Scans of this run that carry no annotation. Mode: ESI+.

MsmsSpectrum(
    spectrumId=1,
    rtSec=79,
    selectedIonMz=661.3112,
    data=[(136.0331, 13), (175.0977, 20), (245.0623, 24), (287.1115, 13), (304.1477, 38), (305.1460, 12), (314.0623, 11), (356.8647, 11), (398.1590, 20), (433.1972, 24), (434.2030, 13), (483.0370, 12), (487.1790, 14), (488.9402, 14), (517.1476, 11), (517.9752, 17), (541.8062, 17), (661.3126, 100)]
)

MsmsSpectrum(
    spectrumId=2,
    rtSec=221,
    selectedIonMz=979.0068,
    data=[(120.0456, 26), (215.1236, 24), (229.1357, 26), (279.1200, 24), (366.1317, 28), (376.1738, 22), (394.2110, 25), (583.3134, 26), (613.3889, 20), (614.8165, 33), (667.3502, 29), (790.8912, 21), (861.4456, 100), (862.4481, 45), (973.5305, 25), (974.5599, 28), (975.5263, 32), (978.9975, 21)]
)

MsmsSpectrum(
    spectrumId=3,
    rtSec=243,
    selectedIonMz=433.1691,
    data=[(86.0578, 8), (98.9793, 8), (103.0201, 7), (125.9941, 23), (149.1867, 9), (157.9758, 12), (169.1089, 8), (170.0478, 15), (184.0730, 7), (185.0762, 100), (186.0621, 8), (187.0755, 7), (216.0461, 10), (217.0491, 24), (229.0729, 9), (258.8592, 8), (273.1279, 7), (425.2319, 7)]
)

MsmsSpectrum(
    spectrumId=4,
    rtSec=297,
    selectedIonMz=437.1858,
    data=[(84.0390, 15), (119.0585, 14), (122.9431, 13), (123.0821, 16), (145.0459, 13), (154.9855, 17), (161.1043, 15), (163.0077, 12), (165.1087, 12), (184.0183, 14), (184.1046, 12), (213.0205, 13), (244.2580, 13), (261.0903, 15), (299.2673, 12), (399.2119, 13), (421.7571, 15), (437.1842, 100)]
)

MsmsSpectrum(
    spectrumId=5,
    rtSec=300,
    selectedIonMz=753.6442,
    data=[(99.0782, 12), (101.0416, 12), (136.0444, 29), (184.0489, 18), (226.0990, 12), (249.1355, 21), (283.1114, 23), (337.0974, 34), (361.2592, 17), (362.2638, 21), (392.3618, 15), (409.1685, 21), (437.1808, 100), (438.1858, 25), (453.1568, 14), (518.3145, 12), (534.7632, 12), (611.5374, 13)]
)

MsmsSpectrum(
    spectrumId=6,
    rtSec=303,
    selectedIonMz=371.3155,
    data=[(73.9899, 13), (95.0491, 11), (116.8557, 8), (121.0696, 11), (123.0857, 11), (135.0908, 12), (143.0579, 10), (152.0048, 11), (211.1818, 10), (213.0901, 9), (233.1786, 9), (241.0588, 11), (268.2476, 100), (271.1371, 10), (271.7824, 9), (277.0583, 9), (309.1040, 10), (327.0678, 10)]
)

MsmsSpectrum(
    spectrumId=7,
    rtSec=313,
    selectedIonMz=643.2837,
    data=[(79.0132, 16), (86.0582, 15), (105.0362, 15), (184.0560, 14), (189.1374, 14), (202.0882, 14), (219.0870, 14), (273.2494, 17), (282.9130, 14), (283.0015, 100), (287.2195, 15), (355.2103, 14), (361.2583, 57), (495.3124, 14), (497.2050, 14), (503.7989, 14), (516.2929, 23), (582.2112, 19)]
)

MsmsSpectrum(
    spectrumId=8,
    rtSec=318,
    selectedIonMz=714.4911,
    data=[(48.0373, 6), (119.0585, 8), (184.0494, 9), (201.0664, 5), (251.9550, 5), (258.0856, 5), (282.2638, 100), (283.2685, 22), (284.2737, 8), (299.0952, 9), (300.2752, 11), (301.2809, 13), (337.2607, 5), (437.1849, 7), (469.7683, 5), (483.2392, 10), (542.3140, 15), (558.2963, 5)]
)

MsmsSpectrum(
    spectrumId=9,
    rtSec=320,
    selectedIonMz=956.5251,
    data=[(483.2407, 18), (484.2477, 6), (542.3172, 100), (543.3188, 28), (544.3243, 8)]
)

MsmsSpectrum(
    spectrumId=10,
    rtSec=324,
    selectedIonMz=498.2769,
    data=[(62.9361, 5), (88.0006, 5), (89.0278, 7), (95.0502, 6), (117.0578, 6), (123.0889, 5), (149.0094, 6), (172.9965, 5), (184.0511, 23), (203.1665, 6), (205.0497, 6), (239.2153, 10), (257.2265, 8), (275.2412, 7), (284.3192, 5), (313.2606, 100), (314.2617, 14), (315.2661, 9)]
)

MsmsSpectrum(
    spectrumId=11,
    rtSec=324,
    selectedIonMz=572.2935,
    data=[(98.9516, 20), (119.0519, 20), (120.9358, 26), (131.0505, 13), (133.0739, 12), (161.1017, 15), (184.0497, 46), (192.1606, 12), (207.9785, 100), (208.9762, 13), (289.2312, 15), (313.2614, 19), (363.2796, 49), (364.2813, 19), (387.2766, 25), (483.2479, 20), (512.2135, 12), (569.3324, 11)]
)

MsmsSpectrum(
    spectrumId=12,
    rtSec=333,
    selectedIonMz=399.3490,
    data=[(91.0166, 8), (109.0708, 8), (119.0596, 8), (136.0354, 10), (156.0641, 8), (157.9926, 10), (184.0560, 11), (193.0870, 9), (217.1169, 8), (223.0986, 10), (226.1229, 9), (282.1005, 9), (292.8024, 10), (296.2781, 100), (296.3132, 14), (297.2847, 18), (298.2913, 10), (356.2978, 9)]
)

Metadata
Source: Homo sapiens
Acquired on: maXis
Sample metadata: method: C18 reversed-phase, positive ESI, maXis qTOF; material: sputum
Study: Cross Sectional CF Sputum Samples
Tags: cystic fibrosis, sputum
